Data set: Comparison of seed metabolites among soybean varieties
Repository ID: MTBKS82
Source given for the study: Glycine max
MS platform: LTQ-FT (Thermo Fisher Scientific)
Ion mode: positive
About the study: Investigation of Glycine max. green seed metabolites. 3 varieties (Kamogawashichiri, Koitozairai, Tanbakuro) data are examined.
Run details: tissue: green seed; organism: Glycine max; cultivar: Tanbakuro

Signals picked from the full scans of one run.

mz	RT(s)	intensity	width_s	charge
1120.686	2297	1.5e3	19	-
1139.563	2297	1.3e3	21	1
756.594	2297	1.3e3	23	-
782.518	2297	7.7e2	21	-
478.272	2299	1.1e3	15	-
541.282	2301	1.8e3	25	-
478.279	2301	1.4e3	15	-
189.015	2301	8.2e2	11	-
369.255	2303	2.3e3	64	2
609.267	2303	2.0e3	58	-
1101.641	2303	1.5e3	21	-
810.349	2303	1.0e3	34	2
378.040	2305	3.4e3	14	-
763.533	2305	1.7e3	26	-
778.538	2305	1.5e3	22	-
859.534	2307	3.8e3	128	-
738.417	2307	2.2e3	112	-
1102.646	2307	1.9e3	33	-
369.227	2307	1.7e3	61	-
810.961	2307	1.4e3	38	-
1140.744	2307	9.0e2	15	-
369.245	2309	4.3e3	112	-
687.496	2309	2.5e3	57	-
369.231	2309	1.5e3	29	-
377.044	2309	1.1e3	12	-
379.038	2311	3.7e3	45	-
782.574	2311	2.3e3	142	-
626.280	2311	1.9e3	96	-
520.340	2311	1.7e3	33	-
747.509	2311	1.3e3	22	-
717.526	2311	1.3e3	26	-
1102.537	2311	1.2e3	153	-
1140.701	2311	1.2e3	16	-
810.874	2313	2.0e3	140	2
740.458	2313	1.4e3	37	-
610.299	2313	1.2e3	12	-
780.662	2313	1.1e3	22	-
811.917	2315	2.2e3	33	-
1119.815	2315	1.7e3	54	-
781.625	2315	1.5e3	16	-
1123.740	2315	1.4e3	26	-
739.402	2315	1.2e3	38	-
308.001	2315	1.2e3	12	-
810.828	2315	8.9e2	14	-
236.184	2317	2.6e3	50	-
738.588	2317	1.8e3	115	1
1132.792	2317	1.3e3	50	-
1132.701	2319	1.7e3	28	-
246.161	2321	1.4e3	44	-
740.440	2321	1.4e3	43	-
1120.640	2321	1.2e3	26	-
739.606	2321	1.2e3	26	-
739.389	2321	9.1e2	10	-
1119.781	2323	2.1e3	59	-
369.237	2323	1.4e3	62	-
738.336	2323	1.0e3	34	-
532.348	2325	4.7e3	12	-
1252.823	2325	3.3e3	12	1
1121.732	2325	2.1e3	16	-
1476.010	2325	1.9e3	28	-
762.449	2325	1.4e3	10	-
380.022	2325	1.3e3	59	-
609.228	2325	1.2e3	79	-
1423.983	2325	1.2e3	12	-
756.594	2325	1.1e3	52	-
379.030	2325	1.1e3	43	-
781.572	2327	3.8e3	100	-
515.341	2327	1.3e3	14	-
1119.862	2327	1.3e3	18	-
515.333	2327	1.3e3	20	-
714.457	2327	8.8e2	20	-
390.267	2329	2.0e3	42	-
810.395	2329	1.3e3	22	-
702.471	2329	1.0e3	18	-
1124.741	2329	9.7e2	32	-
738.660	2329	9.2e2	16	-
739.457	2331	3.4e3	204	-
1102.788	2331	1.5e3	40	-
369.262	2331	1.4e3	101	-
620.392	2331	9.7e2	10	-
520.340	2333	2.2e3	40	-
780.454	2333	1.5e3	26	-
1118.552	2333	1.5e3	46	-
1119.592	2333	1.0e3	18	-
470.357	2333	7.7e2	10	-
369.255	2335	2.3e3	18	-
714.531	2335	1.3e3	16	-
390.273	2335	1.2e3	90	-
117.589	2335	8.7e2	38	-
377.041	2337	2.0e3	52	-
1123.508	2337	1.4e3	18	-
1102.580	2337	1.2e3	52	-
738.640	2337	9.4e2	20	-
1139.700	2339	1.6e3	73	1
710.484	2339	1.5e3	106	-
745.524	2339	1.4e3	46	-
738.385	2339	1.4e3	98	-
739.421	2339	1.1e3	36	-
694.452	2341	1.5e3	26	-
726.507	2341	1.3e3	18	-
740.546	2341	1.1e3	16	-
810.851	2341	1.1e3	24	-
1119.557	2341	9.7e2	32	-
739.436	2343	3.4e3	204	-
739.570	2343	2.7e3	65	-
378.015	2343	2.3e3	14	-
1123.709	2343	2.1e3	38	-
376.019	2343	2.0e3	22	-
376.051	2343	1.1e3	34	-
811.374	2343	9.3e2	28	-
780.642	2343	8.6e2	24	-
738.400	2345	2.3e3	103	-
609.266	2345	1.6e3	30	-
685.514	2345	1.2e3	14	-
1140.743	2345	1.0e3	14	-
540.612	2347	3.7e3	22	-
369.250	2347	2.8e3	160	-
780.435	2347	1.5e3	50	-
611.287	2347	1.4e3	28	-
738.568	2349	3.4e3	163	-
1123.759	2349	1.4e3	40	-
551.853	2349	1.3e3	28	-
369.227	2349	1.1e3	14	-
573.304	2351	2.8e3	18	-
1121.732	2351	1.2e3	37	-
573.494	2351	1.2e3	35	-
369.237	2351	9.4e2	69	-
609.320	2351	8.0e2	10	-
1124.714	2353	1.5e3	39	-
810.829	2353	1.5e3	43	-
763.531	2353	1.5e3	12	-
369.273	2353	1.0e3	85	-
780.401	2353	9.0e2	18	-
369.221	2353	8.4e2	28	-
757.557	2355	3.3e3	115	-
236.184	2355	2.7e3	14	-
738.603	2355	1.9e3	24	-
266.233	2355	1.5e3	25	-
1142.664	2355	1.3e3	12	-
369.767	2355	7.5e2	14	-
1476.008	2358	1.7e3	20	-
610.260	2358	1.4e3	73	-
781.625	2358	1.3e3	49	-
810.962	2358	9.9e2	30	-
782.560	2360	4.2e3	220	1
1494.564	2360	1.7e3	10	-
609.268	2360	1.5e3	40	-
756.536	2360	1.3e3	34	-
811.441	2360	1.2e3	14	-
739.403	2360	1.0e3	14	-
378.007	2360	8.4e2	22	-
379.031	2360	7.1e2	18	-
1101.629	2362	1.9e3	18	-
710.485	2362	1.6e3	64	-
685.500	2362	1.2e3	20	-
541.281	2364	3.1e3	22	-
811.920	2364	2.9e3	29	-
376.019	2364	2.1e3	28	-
380.023	2364	1.2e3	58	-
756.514	2366	1.0e3	27	-
469.359	2366	9.9e2	14	-
810.350	2366	9.3e2	12	-
738.353	2368	1.3e3	87	-
1102.644	2368	1.2e3	14	-
1119.692	2370	3.4e3	20	-
188.016	2370	1.1e3	14	-
780.472	2372	4.2e3	335	-
780.528	2372	3.3e3	301	-
540.614	2372	2.4e3	8	-
1147.757	2372	1.4e3	20	-
739.591	2372	9.6e2	16	-
1132.790	2372	9.1e2	16	-
425.266	2374	2.3e3	43	-
378.029	2374	2.0e3	222	-
609.229	2374	1.3e3	116	-
1133.793	2374	1.0e3	29	-
715.494	2374	8.1e2	24	-
369.255	2376	2.3e3	39	-
378.016	2376	2.2e3	33	-
1118.646	2376	2.2e3	20	-
381.036	2376	2.1e3	159	-
433.235	2376	1.4e3	14	-
625.290	2376	1.3e3	26	-
379.038	2378	3.8e3	63	-
780.587	2378	3.4e3	204	-
693.449	2378	3.1e3	235	-
1139.701	2378	2.2e3	66	-
369.227	2378	1.2e3	24	-
726.508	2378	1.2e3	14	-
685.435	2378	9.3e2	14	-
304.647	2378	7.9e2	14	-
780.606	2380	2.2e3	175	-
738.400	2380	1.8e3	46	-
780.643	2380	1.3e3	24	-
740.440	2380	1.3e3	16	-
391.284	2382	2.2e3	75	-
380.023	2382	1.7e3	112	-
756.577	2382	1.6e3	170	-
1133.707	2382	1.4e3	49	-
685.514	2382	8.3e2	37	-
